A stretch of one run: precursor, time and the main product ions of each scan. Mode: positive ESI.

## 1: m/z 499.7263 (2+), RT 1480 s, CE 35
#	mass	relative abundance
1	397.1254	4
2	455.2392	3
3	460.8386	3
4	469.9980	90
5	478.7574	100
6	479.8189	4
7	481.0982	8
8	483.3191	5
9	484.1205	3
10	630.2753	3
11	631.2554	7
12	648.2903	3
13	649.1334	3
14	777.3301	3

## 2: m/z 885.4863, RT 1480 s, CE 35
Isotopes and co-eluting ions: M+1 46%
#	mass	relative abundance
1	253.3075	8
2	255.2045	1
3	271.2983	10
4	283.3022	1
5	379.3361	4
6	397.2753	8
7	415.3582	20
8	433.1878	2
9	577.3452	15
10	579.1909	9
11	723.2507	100
12	739.3204	1
13	849.2940	2
14	867.2365	1

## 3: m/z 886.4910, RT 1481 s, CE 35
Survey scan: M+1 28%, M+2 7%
#	mass	relative abundance
1	253.3103	6
2	271.2400	12
3	379.2955	3
4	397.3094	10
5	415.2531	23
6	433.1485	3
7	559.1774	2
8	577.3488	16
9	579.2138	9
10	705.2103	1
11	723.3054	100
12	724.2781	5
13	849.2798	3
14	867.1992	2

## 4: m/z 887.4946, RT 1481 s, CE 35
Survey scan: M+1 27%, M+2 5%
#	mass	relative abundance
1	253.1833	5
2	254.2278	7
3	271.3386	9
4	272.2682	9
5	397.1573	7
6	398.1386	7
7	415.3135	16
8	416.2723	20
9	577.2866	6
10	578.2892	17
11	579.2573	9
12	723.2844	30
13	724.3146	100
14	725.3857	53

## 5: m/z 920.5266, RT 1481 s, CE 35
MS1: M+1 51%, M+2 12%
#	mass	relative abundance
1	373.3159	19
2	583.4812	100
3	652.3907	57
4	758.4573	86
5	759.6592	59
6	789.5417	26
7	802.1003	82
8	829.9881	88
9	878.1017	58
10	904.8187	43

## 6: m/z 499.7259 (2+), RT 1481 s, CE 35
#	mass	relative abundance
1	386.7236	6
2	407.1299	7
3	439.1233	5
4	453.0224	6
5	455.1174	6
6	457.9745	6
7	463.8959	5
8	469.4273	22
9	470.1413	5
10	478.6647	100
11	480.6877	15
12	481.6441	14
13	482.9247	11
14	484.1075	15

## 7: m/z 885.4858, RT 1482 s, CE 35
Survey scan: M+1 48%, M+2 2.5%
#	mass	relative abundance
1	253.2967	7
2	271.3032	12
3	283.2636	2
4	379.3575	5
5	397.3138	12
6	415.3085	26
7	433.1700	3
8	559.2333	3
9	577.2368	16
10	579.2205	10
11	687.2017	2
12	705.1815	2
13	723.2222	100
14	849.4464	4

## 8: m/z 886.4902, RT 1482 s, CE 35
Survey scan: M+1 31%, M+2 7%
#	mass	relative abundance
1	253.2026	7
2	271.1901	12
3	379.4060	3
4	397.3143	9
5	415.2213	25
6	416.2801	4
7	433.1782	3
8	577.1649	16
9	578.1640	4
10	579.1860	7
11	722.5836	5
12	723.2877	100
13	724.2911	28
14	849.2159	3

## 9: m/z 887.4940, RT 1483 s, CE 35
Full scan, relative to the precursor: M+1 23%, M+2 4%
#	mass	relative abundance
1	271.3252	11
2	272.3207	10
3	397.3051	8
4	398.3266	7
5	415.2743	15
6	416.4501	18
7	417.3293	4
8	577.2540	6
9	578.4563	12
10	579.3773	10
11	580.2778	6
12	723.4381	27
13	724.3175	100
14	725.2820	46

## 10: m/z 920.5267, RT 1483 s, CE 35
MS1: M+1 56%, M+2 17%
#	mass	relative abundance
1	516.0321	43
2	578.5107	35
3	606.3952	53
4	670.6006	43
5	680.1014	100
6	755.1560	27
7	774.3954	36
8	778.1059	73
9	789.8986	75
10	825.8883	35
11	889.2048	56
12	899.8934	19
13	902.3897	25
14	905.7115	20

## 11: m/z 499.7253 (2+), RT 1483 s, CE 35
#	mass	relative abundance
1	409.0609	4
2	453.2017	4
3	466.9974	7
4	468.0674	6
5	468.9145	4
6	469.8591	40
7	478.6876	100
8	480.9782	9
9	481.8513	5
10	482.7512	4
11	483.9804	7
12	485.0993	9
13	490.2194	5
14	631.2919	5

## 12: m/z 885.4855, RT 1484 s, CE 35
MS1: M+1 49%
#	mass	relative abundance
1	253.1814	7
2	255.2193	2
3	271.2391	11
4	283.2647	1
5	379.2848	3
6	397.3463	9
7	415.1884	20
8	433.2174	4
9	559.3712	2
10	577.3443	15
11	579.1125	9
12	723.2646	100
13	849.2904	5
14	867.2976	2

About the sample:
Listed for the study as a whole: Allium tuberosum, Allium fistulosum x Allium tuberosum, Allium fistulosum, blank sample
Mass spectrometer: LTQ-FT (Thermo Fisher Scientific)
Run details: cultivar: Nissatonegi; tissue: leaf; organism: Allium fistulosum
Title: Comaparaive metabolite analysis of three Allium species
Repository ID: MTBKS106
